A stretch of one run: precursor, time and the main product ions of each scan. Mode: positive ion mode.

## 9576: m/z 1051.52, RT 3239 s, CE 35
mass, Relative
979.442, 0.44
1021.353, 1.00
1035.824, 0.60

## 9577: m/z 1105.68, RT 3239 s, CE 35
mass, Relative
871.290, 0.17
905.122, 0.37
981.728, 0.22
1052.578, 0.17
1057.181, 0.74
1060.386, 0.24
1069.370, 1.00
1083.744, 0.62

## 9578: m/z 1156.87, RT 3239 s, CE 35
mass, Relative
609.603, 0.08
742.584, 0.15
1036.024, 0.10
1039.635, 0.12
1105.156, 0.27
1118.764, 1.00
1136.480, 0.17
1138.864, 0.14
1141.057, 0.59
1147.912, 0.14

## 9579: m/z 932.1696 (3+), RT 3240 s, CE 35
mass, Relative
909.560, 0.33
1950.129, 0.43
1950.876, 0.82
1958.304, 0.45
1974.736, 0.57
1976.861, 0.46
1984.056, 1.00
1989.323, 0.57
1991.762, 0.29
1993.265, 0.83

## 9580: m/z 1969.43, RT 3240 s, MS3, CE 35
mass, Relative
1877.594, 0.94
1885.860, 0.26
1923.915, 0.34
1930.474, 0.35
1932.124, 0.44
1936.826, 0.48
1943.201, 0.29
1950.910, 1.00
1952.570, 0.43
1962.054, 0.62

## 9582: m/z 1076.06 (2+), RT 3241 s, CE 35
mass, Relative
1850.348, 0.36
1906.132, 0.31
1911.984, 0.28
1921.125, 0.31
1945.754, 1.00
1957.742, 0.29
1965.221, 0.57
1970.376, 0.55
1972.688, 0.26
1989.311, 0.46

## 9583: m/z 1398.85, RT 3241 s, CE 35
mass, Relative
641.850, 0.42
853.973, 0.97
1028.410, 0.36
1265.217, 0.34
1304.784, 0.50
1340.415, 1.00
1379.683, 0.75

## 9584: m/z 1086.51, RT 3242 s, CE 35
mass, Relative
462.172, 0.18
567.452, 0.16
580.188, 0.30
862.746, 0.25
865.663, 0.15
915.177, 0.96
954.546, 0.32
1032.718, 0.15
1033.853, 0.22
1068.418, 1.00

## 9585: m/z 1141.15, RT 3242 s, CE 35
mass, Relative
662.960, 0.13
959.555, 0.29
1127.864, 1.00

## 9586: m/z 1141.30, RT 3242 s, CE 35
mass, Relative
812.200, 0.46
1008.154, 1.00
1051.780, 0.86
1052.415, 0.61
1098.715, 0.64
1113.687, 0.39

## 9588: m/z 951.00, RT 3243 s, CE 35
mass, Relative
598.545, 0.21
752.016, 0.21
845.544, 0.15
865.111, 0.14
872.297, 0.36
887.572, 1.00
904.969, 0.67
907.136, 0.48
915.061, 0.17
917.573, 0.15

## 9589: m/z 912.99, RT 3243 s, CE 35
mass, Relative
261.252, 0.38
411.465, 0.28
672.311, 0.43
733.152, 1.00
748.492, 0.58
827.500, 0.48
856.802, 0.62
868.728, 0.26
884.966, 0.25
893.453, 0.56

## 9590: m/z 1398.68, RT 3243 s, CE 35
mass, Relative
1005.136, 0.39
1095.945, 0.29
1104.040, 0.47
1133.658, 1.00
1187.747, 0.31
1227.034, 0.70
1241.255, 0.72
1265.120, 0.61
1323.250, 0.50
1335.412, 0.41

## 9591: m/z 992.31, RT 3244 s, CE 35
mass, Relative
700.218, 0.22
855.923, 0.33
861.748, 0.16
888.730, 0.19
905.012, 0.21
910.901, 0.40
938.465, 0.27
944.881, 0.77
975.872, 1.00
977.421, 0.74

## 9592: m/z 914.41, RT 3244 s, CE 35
mass, Relative
545.787, 0.08
711.777, 0.18
845.785, 0.44
858.998, 0.07
881.061, 0.21
882.837, 0.18
883.648, 0.09
888.015, 0.97
891.580, 1.00
892.466, 0.12

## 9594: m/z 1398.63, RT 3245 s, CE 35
mass, Relative
513.146, 0.27
1152.922, 0.33
1200.527, 0.30
1201.410, 0.36
1264.853, 0.48
1280.500, 0.24
1334.780, 1.00
1339.528, 0.27
1381.027, 0.58
1381.759, 0.83

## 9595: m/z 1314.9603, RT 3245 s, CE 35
mass, Relative
622.376, 0.16
640.452, 0.18
712.408, 0.16
782.849, 0.18
1083.684, 0.14
1132.585, 0.29
1151.869, 0.31
1161.799, 0.17
1296.144, 1.00
1297.188, 0.15

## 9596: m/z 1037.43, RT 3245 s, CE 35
mass, Relative
512.983, 1.00
714.015, 0.65
745.862, 0.47
922.549, 0.69
969.285, 0.75

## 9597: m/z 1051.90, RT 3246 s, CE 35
mass, Relative
347.943, 0.09
825.554, 0.26
828.117, 0.24
848.228, 0.12
954.890, 0.08
987.576, 0.31
988.502, 0.62
1011.434, 0.44
1016.449, 0.34
1034.929, 1.00

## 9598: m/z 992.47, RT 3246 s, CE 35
mass, Relative
811.786, 0.41
885.315, 0.84
900.839, 0.51
931.039, 1.00
936.114, 0.65
939.448, 0.56
953.130, 0.76
956.584, 0.78
963.790, 0.64
972.245, 0.53

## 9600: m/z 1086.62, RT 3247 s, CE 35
mass, Relative
576.520, 0.23
758.127, 0.32
1016.824, 0.79
1024.420, 0.08
1032.144, 1.00
1058.842, 0.25
1068.546, 0.19
1079.594, 0.23

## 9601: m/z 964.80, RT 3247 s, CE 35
mass, Relative
549.566, 0.19
629.467, 0.54
732.930, 0.21
834.559, 0.24
835.851, 0.45
840.044, 0.22
867.231, 0.37
932.609, 1.00
933.696, 0.21
946.726, 0.15

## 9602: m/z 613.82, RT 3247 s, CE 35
mass, Relative
493.109, 0.52
552.567, 1.00
578.086, 0.30

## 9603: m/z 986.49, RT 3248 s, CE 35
mass, Relative
754.248, 0.57
792.177, 0.59
869.299, 0.43
881.909, 0.65
887.713, 0.75
897.326, 0.46
937.142, 0.72
942.521, 1.00
968.111, 0.54
969.578, 0.75

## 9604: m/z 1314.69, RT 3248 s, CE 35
mass, Relative
711.395, 0.32
1056.219, 0.23
1135.748, 0.11
1153.822, 0.11
1218.185, 0.55
1224.225, 0.18
1263.922, 0.47
1265.500, 0.31
1277.411, 0.20
1295.626, 1.00

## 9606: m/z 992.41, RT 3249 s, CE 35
mass, Relative
608.741, 0.15
633.902, 0.14
876.960, 0.13
923.073, 0.14
941.920, 0.21
953.689, 0.22
955.213, 0.12
965.865, 0.43
966.873, 0.29
972.196, 1.00

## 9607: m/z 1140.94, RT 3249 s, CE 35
mass, Relative
621.329, 0.13
826.362, 0.27
839.261, 0.15
916.332, 0.32
1031.725, 1.00

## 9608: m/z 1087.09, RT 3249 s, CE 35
mass, Relative
510.506, 0.47
819.046, 0.35
1008.464, 0.67
1012.308, 1.00
1013.490, 0.38
1059.593, 0.69

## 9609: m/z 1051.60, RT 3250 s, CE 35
mass, Relative
427.351, 0.06
699.343, 0.14
872.359, 0.31
882.439, 0.35
988.585, 0.22
1011.917, 0.07
1028.476, 0.92
1029.742, 1.00
1035.523, 0.37
1036.333, 0.51

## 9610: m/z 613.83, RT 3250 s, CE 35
mass, Relative
285.303, 0.24
353.978, 0.16
421.949, 0.13
515.151, 0.16
538.004, 1.00
553.087, 0.46
558.887, 0.36
569.575, 0.28
576.245, 0.51

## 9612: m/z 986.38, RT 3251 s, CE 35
mass, Relative
589.997, 0.29
791.872, 0.22
903.562, 0.30
937.434, 0.21
938.866, 0.21
958.722, 0.53
964.044, 1.00
965.141, 0.59
969.319, 0.67
970.093, 0.48

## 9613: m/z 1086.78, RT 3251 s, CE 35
mass, Relative
294.225, 0.09
484.226, 0.04
572.325, 0.12
865.515, 0.08
919.063, 0.09
933.983, 0.08
995.651, 0.27
1041.491, 0.06
1042.562, 0.27
1069.206, 1.00

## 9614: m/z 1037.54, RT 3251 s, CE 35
mass, Relative
442.473, 0.16
854.601, 0.54
905.793, 0.09
1002.512, 1.00

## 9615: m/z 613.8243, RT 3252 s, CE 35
mass, Relative
323.148, 0.16
417.472, 1.00
451.538, 0.51
465.366, 0.13
483.353, 0.21
510.146, 0.17
516.848, 0.58
518.110, 0.16
591.148, 0.26
594.591, 0.18

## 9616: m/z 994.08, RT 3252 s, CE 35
mass, Relative
539.503, 0.30
830.183, 0.26
866.406, 0.33
891.850, 0.30
896.994, 0.27
951.583, 1.00
957.035, 0.47
961.639, 0.46
967.383, 0.50
984.322, 0.30

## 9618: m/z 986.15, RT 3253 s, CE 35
mass, Relative
537.850, 0.49
725.848, 0.61
748.852, 0.74
765.494, 0.37
868.625, 0.49
899.847, 0.41
941.424, 0.48
964.717, 0.52
968.029, 1.00
969.471, 0.70

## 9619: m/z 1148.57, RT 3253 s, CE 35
mass, Relative
772.323, 0.42
843.604, 0.18
894.338, 1.00
954.445, 0.68
1036.306, 0.59
1049.692, 0.20
1078.392, 0.37
1093.095, 0.63
1119.706, 0.69
1125.641, 0.21

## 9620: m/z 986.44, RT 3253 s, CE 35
mass, Relative
897.557, 0.31
916.843, 0.26
918.169, 0.39
930.378, 0.31
938.011, 0.26
941.099, 0.53
965.636, 1.00
966.541, 0.38
968.161, 0.37
969.496, 0.77

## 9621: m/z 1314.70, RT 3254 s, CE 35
mass, Relative
899.121, 0.42
1069.478, 0.37
1080.262, 0.41
1083.167, 0.63
1247.767, 0.36
1259.325, 1.00
1280.538, 0.45
1285.520, 0.43
1288.438, 0.68
1294.324, 0.36

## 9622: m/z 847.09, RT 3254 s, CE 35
mass, Relative
619.384, 0.73
636.062, 0.14
782.436, 0.28
821.286, 0.09
829.148, 0.37
830.473, 0.14
835.521, 1.00

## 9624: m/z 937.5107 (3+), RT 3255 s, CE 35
mass, Relative
1928.759, 1.00
1942.419, 0.33
1950.554, 0.47
1975.929, 0.17
1977.505, 0.29
1984.596, 0.54
1986.300, 0.22
1992.528, 0.33
1996.634, 0.14
1999.082, 0.24

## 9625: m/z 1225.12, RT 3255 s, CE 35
mass, Relative
669.068, 0.31
892.210, 1.00
973.506, 0.69
995.578, 0.35
1007.051, 0.48
1050.571, 0.33
1095.921, 0.38
1185.246, 0.34
1205.026, 0.68
1207.029, 0.68

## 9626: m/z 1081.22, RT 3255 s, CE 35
mass, Relative
878.173, 0.65
912.129, 0.81
952.475, 0.17
953.318, 0.54
983.416, 0.22
990.631, 0.08
1033.988, 0.13
1035.001, 0.20
1053.261, 0.19
1060.075, 1.00

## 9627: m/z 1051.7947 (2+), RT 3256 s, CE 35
mass, Relative
1930.977, 0.32
1944.124, 0.22
1947.879, 0.51
1961.794, 0.25
1964.529, 0.31
1969.923, 0.22
1971.970, 1.00
1976.270, 0.30
1994.996, 0.62
1999.094, 0.30

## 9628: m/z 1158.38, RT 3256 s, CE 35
mass, Relative
490.924, 0.22
563.419, 0.35
844.347, 0.26
898.738, 0.23
1012.567, 0.16
1029.852, 0.22
1042.613, 0.42
1120.860, 0.18
1134.268, 1.00
1140.867, 0.22

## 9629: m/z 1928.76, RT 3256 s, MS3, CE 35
mass, Relative
1853.893, 0.08
1867.937, 0.07
1885.574, 0.46
1898.402, 0.07
1906.752, 0.14
1910.231, 0.07
1913.132, 0.34
1917.267, 0.06
1919.543, 0.20
1923.350, 1.00

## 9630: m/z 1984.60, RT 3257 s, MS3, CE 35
mass, Relative
1835.939, 0.29
1842.178, 0.48
1907.419, 1.00
1954.755, 0.30
1960.002, 0.34
1965.410, 0.84
1971.384, 0.55
1976.667, 0.65
1980.951, 0.52
1981.997, 0.48

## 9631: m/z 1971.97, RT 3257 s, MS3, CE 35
mass, Relative
1887.052, 0.07
1922.054, 0.12
1938.440, 0.09
1951.101, 0.09
1954.391, 0.09
1955.723, 0.13
1957.650, 0.14
1964.542, 1.00
1967.038, 0.15
1970.154, 0.07

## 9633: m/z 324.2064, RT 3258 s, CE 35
mass, Relative
268.172, 1.00

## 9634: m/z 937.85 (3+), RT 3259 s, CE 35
mass, Relative
1836.841, 0.20
1888.986, 0.45
1896.408, 0.51
1911.490, 0.40
1913.424, 0.52
1914.337, 1.00
1936.849, 0.24
1971.256, 0.24
1993.584, 0.26
1996.788, 0.22

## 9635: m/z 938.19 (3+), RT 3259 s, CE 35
mass, Relative
1900.764, 0.30
1956.019, 0.35
1970.010, 0.60
1971.489, 1.00
1977.583, 0.48
1980.041, 0.34
1986.272, 0.68
1991.319, 0.42
1996.145, 0.61
1997.212, 0.30

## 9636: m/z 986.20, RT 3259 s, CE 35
mass, Relative
535.035, 0.34
633.235, 0.34
673.130, 0.35
786.425, 1.00
825.913, 0.33
846.749, 0.39
866.045, 0.61
897.349, 0.34
968.183, 0.51
969.787, 0.60

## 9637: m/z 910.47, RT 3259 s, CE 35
mass, Relative
565.332, 0.69
574.611, 0.38
708.367, 0.62
716.349, 0.55
830.260, 0.69
866.632, 1.00
867.843, 0.19
869.132, 0.21
875.872, 0.20
892.499, 0.27

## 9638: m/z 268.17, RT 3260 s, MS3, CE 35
mass, Relative
212.076, 1.00
252.223, 0.06

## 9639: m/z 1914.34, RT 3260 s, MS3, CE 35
mass, Relative
1818.109, 0.28
1866.020, 0.40
1868.615, 0.29
1874.855, 1.00
1876.368, 0.63
1883.754, 0.29
1888.734, 0.48
1889.797, 0.57
1902.443, 0.72
1912.258, 0.30

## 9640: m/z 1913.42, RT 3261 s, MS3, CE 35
mass, Relative
1792.075, 0.11
1821.281, 0.16
1830.098, 0.22
1866.208, 0.19
1877.646, 0.19
1891.965, 1.00
1897.638, 0.21
1898.244, 0.13
1901.251, 0.13
1903.060, 0.10

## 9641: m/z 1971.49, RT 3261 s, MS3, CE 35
mass, Relative
1866.512, 0.09
1905.145, 0.11
1907.977, 0.14
1920.695, 0.09
1942.903, 1.00
1946.156, 0.08
1947.431, 0.13
1949.425, 0.26
1952.716, 0.15
1968.465, 0.18

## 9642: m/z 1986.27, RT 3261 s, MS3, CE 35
mass, Relative
1919.335, 0.41
1928.055, 0.67
1938.215, 0.22
1943.493, 1.00
1952.314, 0.46
1953.564, 0.30
1955.333, 0.57
1961.960, 0.63
1965.208, 0.24
1972.841, 0.48

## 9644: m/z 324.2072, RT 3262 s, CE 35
mass, Relative
268.219, 1.00

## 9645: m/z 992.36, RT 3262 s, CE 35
mass, Relative
577.178, 0.19
729.315, 0.25
746.270, 0.21
747.386, 0.16
804.868, 0.79
910.703, 0.61
919.004, 1.00
920.015, 0.34
940.892, 0.94
955.647, 0.55

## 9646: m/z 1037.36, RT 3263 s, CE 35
mass, Relative
731.867, 0.11
904.902, 0.09
957.565, 0.30
992.824, 1.00
1010.366, 0.04

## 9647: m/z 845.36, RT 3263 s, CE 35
mass, Relative
470.349, 0.73
474.403, 0.41
484.396, 1.00
538.127, 0.16
690.959, 0.38
740.252, 0.55
749.590, 0.99

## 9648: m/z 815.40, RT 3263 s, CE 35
mass, Relative
522.735, 1.00
614.804, 0.54
634.930, 0.36
743.798, 0.68
768.512, 0.95

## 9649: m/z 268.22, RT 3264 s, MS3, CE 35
mass, Relative
212.075, 1.00
252.198, 0.06

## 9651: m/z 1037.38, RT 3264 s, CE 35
mass, Relative
612.114, 0.09
749.518, 0.09
781.203, 0.04
795.685, 0.04
850.572, 0.25
907.652, 0.07
992.030, 1.00
1001.291, 0.49
1019.437, 0.07
1021.197, 0.45

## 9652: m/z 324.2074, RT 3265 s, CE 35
mass, Relative
212.129, 0.04
268.153, 1.00

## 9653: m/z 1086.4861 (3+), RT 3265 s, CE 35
mass, Relative
1728.726, 0.27
1953.950, 0.36
1955.944, 0.50
1957.589, 1.00
1968.448, 0.48
1979.289, 0.30
1980.032, 0.97
1992.161, 0.91
1997.983, 0.26
1999.191, 0.71

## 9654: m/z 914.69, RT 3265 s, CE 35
mass, Relative
434.748, 0.25
453.370, 0.18
705.956, 0.31
725.487, 0.51
739.577, 0.52
825.091, 0.40
857.903, 0.17
868.216, 0.65
874.559, 0.21
897.198, 1.00

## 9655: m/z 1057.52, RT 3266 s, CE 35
mass, Relative
770.365, 0.23
955.641, 1.00
970.063, 0.43
1013.473, 0.21

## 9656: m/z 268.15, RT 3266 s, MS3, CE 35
mass, Relative
212.086, 1.00
252.089, 0.07

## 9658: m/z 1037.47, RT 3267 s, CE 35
mass, Relative
764.190, 0.51
928.163, 0.63
963.530, 0.32
996.557, 0.53
998.881, 1.00
1007.009, 0.40
1009.962, 0.59
1016.250, 0.35
1018.985, 0.67
1021.560, 0.76

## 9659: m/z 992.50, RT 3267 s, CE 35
mass, Relative
786.789, 0.33
900.107, 0.59
930.062, 0.75
940.493, 0.77
945.444, 0.94
953.351, 0.90
963.885, 0.37
966.117, 0.75
971.847, 1.00
974.722, 0.41

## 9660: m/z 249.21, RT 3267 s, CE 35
mass, Relative
100.906, 0.07
114.891, 0.23
134.837, 0.05
172.839, 1.00
174.880, 0.06
206.026, 0.04
213.205, 0.05
231.108, 0.06

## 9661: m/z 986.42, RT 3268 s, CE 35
mass, Relative
682.448, 0.39
742.318, 0.37
937.626, 0.45
939.035, 0.27
944.711, 0.24
955.267, 0.41
961.846, 0.38
965.944, 0.45
968.037, 0.44
969.763, 1.00

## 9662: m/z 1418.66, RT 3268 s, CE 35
mass, Relative
660.231, 0.20
1210.731, 0.11
1235.208, 0.11
1253.573, 0.12
1255.773, 0.13
1277.196, 0.11
1305.126, 0.16
1365.943, 0.29
1395.682, 0.61
1401.835, 1.00

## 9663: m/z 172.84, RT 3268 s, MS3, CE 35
mass, Relative
59.009, 0.31
117.009, 1.00

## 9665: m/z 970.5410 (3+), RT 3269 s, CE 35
mass, Relative
931.726, 0.22
1340.320, 0.14
1944.406, 0.14
1955.594, 0.28
1981.590, 0.25
1983.756, 0.14
1992.527, 0.21
1994.094, 1.00
1998.073, 0.12
1999.840, 0.19

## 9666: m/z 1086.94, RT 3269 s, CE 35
mass, Relative
797.571, 0.38
800.514, 0.12
1026.153, 1.00
1026.886, 0.25
1038.464, 0.35
1050.913, 0.14
1059.705, 0.40
1065.019, 0.97
1066.561, 0.15
1070.877, 0.57

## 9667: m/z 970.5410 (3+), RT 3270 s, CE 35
mass, Relative
931.429, 0.29
940.979, 0.26
1340.239, 0.33
1892.038, 1.00
1931.212, 0.26
1961.850, 0.39
1978.773, 0.33
1984.518, 0.26
1997.569, 0.22
1999.605, 0.50

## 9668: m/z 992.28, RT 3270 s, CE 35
mass, Relative
610.538, 0.14
734.696, 0.22
742.595, 0.18
855.896, 0.61
868.955, 0.23
907.689, 0.38
949.463, 1.00
956.490, 0.74
970.343, 0.25
973.953, 0.15

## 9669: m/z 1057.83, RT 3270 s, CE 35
mass, Relative
988.517, 0.04
1039.500, 1.00

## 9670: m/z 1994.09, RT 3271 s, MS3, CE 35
mass, Relative
1906.371, 0.63
1934.760, 0.24
1961.253, 0.94
1962.383, 0.22
1967.169, 0.56
1981.922, 0.52
1983.755, 0.45
1986.360, 0.37
1989.556, 1.00
1991.918, 0.37

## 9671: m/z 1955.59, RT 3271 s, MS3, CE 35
mass, Relative
1763.780, 0.49
1895.978, 0.33
1902.719, 0.27
1907.333, 0.39
1913.372, 0.34
1920.744, 1.00
1923.324, 0.67
1925.048, 0.29
1937.156, 0.60
1953.190, 0.32

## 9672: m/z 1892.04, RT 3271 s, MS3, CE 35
mass, Relative
1787.306, 0.14
1807.894, 0.08
1830.554, 1.00
1836.950, 0.21
1853.019, 0.12
1865.103, 0.03
1876.392, 0.05

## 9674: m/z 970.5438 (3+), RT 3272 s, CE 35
mass, Relative
931.501, 1.00
941.089, 0.52
1029.478, 0.30
1192.374, 0.22
1235.137, 0.38
1340.214, 0.73
1449.602, 0.23
1952.163, 0.69
1971.310, 0.30
1985.638, 0.18

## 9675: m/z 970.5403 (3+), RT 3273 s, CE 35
mass, Relative
731.070, 0.23
859.848, 0.21
931.679, 1.00
941.269, 0.65
1029.405, 0.30
1084.610, 0.23
1235.340, 0.54
1340.448, 0.97
1965.714, 0.40
1980.529, 0.32

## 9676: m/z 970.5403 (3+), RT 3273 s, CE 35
mass, Relative
931.429, 0.47
1235.234, 0.22
1340.144, 0.61
1905.568, 0.45
1937.807, 0.86
1962.180, 0.24
1970.066, 0.55
1979.410, 0.27
1981.453, 0.26
1996.777, 1.00

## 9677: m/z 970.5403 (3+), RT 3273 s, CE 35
mass, Relative
859.874, 0.20
908.726, 0.16
931.885, 1.00
941.021, 0.16
941.677, 0.40
1084.969, 0.20
1235.799, 0.48
1340.567, 0.71
1341.192, 0.36
1935.166, 0.32

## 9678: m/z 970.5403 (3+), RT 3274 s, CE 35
mass, Relative
859.809, 0.16
932.129, 1.00
941.250, 0.27
942.103, 0.22
1085.336, 0.20
1235.515, 0.21
1236.225, 0.26
1340.688, 0.35
1341.316, 0.64
1991.967, 0.31

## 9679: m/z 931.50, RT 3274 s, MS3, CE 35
mass, Relative
574.372, 0.44
620.456, 0.26
740.304, 0.30
758.476, 0.48
796.594, 0.22
801.178, 0.71
839.371, 0.55
852.296, 0.29
877.047, 0.40
893.743, 1.00

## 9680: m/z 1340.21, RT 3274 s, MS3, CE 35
mass, Relative
670.191, 0.33
1031.431, 0.36
1069.190, 0.31
1160.962, 0.50
1174.801, 0.38
1177.850, 0.48
1241.152, 0.32
1270.490, 0.66
1276.247, 1.00
1277.858, 0.37

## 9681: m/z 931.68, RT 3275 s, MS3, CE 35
mass, Relative
489.790, 0.19
774.078, 0.24
844.779, 0.37
845.798, 0.52
866.041, 0.21
882.666, 0.59
884.429, 0.42
888.668, 0.30
893.882, 1.00
896.500, 0.20

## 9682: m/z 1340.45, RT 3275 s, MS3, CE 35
mass, Relative
458.527, 0.29
586.576, 0.30
785.134, 0.24
812.273, 0.34
1072.219, 0.31
1139.730, 0.26
1157.110, 1.00
1205.377, 0.29
1266.115, 0.85
1267.041, 0.27

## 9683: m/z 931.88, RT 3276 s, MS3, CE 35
mass, Relative
630.620, 0.18
766.916, 0.22
826.167, 0.28
850.382, 0.47
856.258, 0.32
861.269, 0.55
881.379, 0.20
889.075, 0.28
893.896, 1.00
896.837, 0.18

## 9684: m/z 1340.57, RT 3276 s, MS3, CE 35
mass, Relative
711.638, 0.31
783.567, 0.24
1001.168, 0.33
1013.833, 0.33
1130.213, 0.57
1192.623, 0.23
1203.942, 0.29
1230.908, 1.00
1313.745, 0.23
1329.053, 0.22

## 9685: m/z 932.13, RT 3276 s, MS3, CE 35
mass, Relative
698.222, 0.55
732.601, 0.49
753.277, 0.58
759.478, 0.52
828.651, 1.00
849.961, 0.46
856.491, 0.76
882.797, 0.56
888.681, 0.50
894.527, 0.82

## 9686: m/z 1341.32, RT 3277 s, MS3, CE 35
mass, Relative
783.351, 0.71
983.460, 0.46
1058.342, 0.44
1131.234, 0.52
1178.207, 0.50
1232.319, 0.47
1234.470, 0.64
1242.678, 1.00
1267.731, 0.70
1284.743, 0.68

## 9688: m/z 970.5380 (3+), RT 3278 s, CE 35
mass, Relative
931.680, 1.00
941.315, 0.47
1029.487, 0.33
1151.884, 0.19
1235.439, 0.47
1340.447, 0.89
1922.702, 0.20
1956.357, 0.21
1965.056, 0.44
1998.504, 0.24

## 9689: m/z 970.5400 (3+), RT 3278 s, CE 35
mass, Relative
859.632, 0.28
931.567, 1.00
941.038, 0.70
997.766, 0.25
1029.538, 0.38
1084.786, 0.21
1192.507, 0.27
1235.175, 0.42
1340.153, 0.89
1981.614, 0.25

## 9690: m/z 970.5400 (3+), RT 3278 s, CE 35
mass, Relative
931.323, 0.20
1235.206, 0.21
1340.213, 0.31
1942.894, 0.33
1954.747, 0.42
1978.311, 1.00
1982.667, 0.81
1988.840, 0.77
1990.364, 0.26
1997.640, 0.29

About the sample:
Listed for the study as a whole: food metagenome, blank sample
Acquired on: LTQ-FT (Thermo Fisher Scientific)
This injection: food: Liquid milk; organism: food metagenome
Data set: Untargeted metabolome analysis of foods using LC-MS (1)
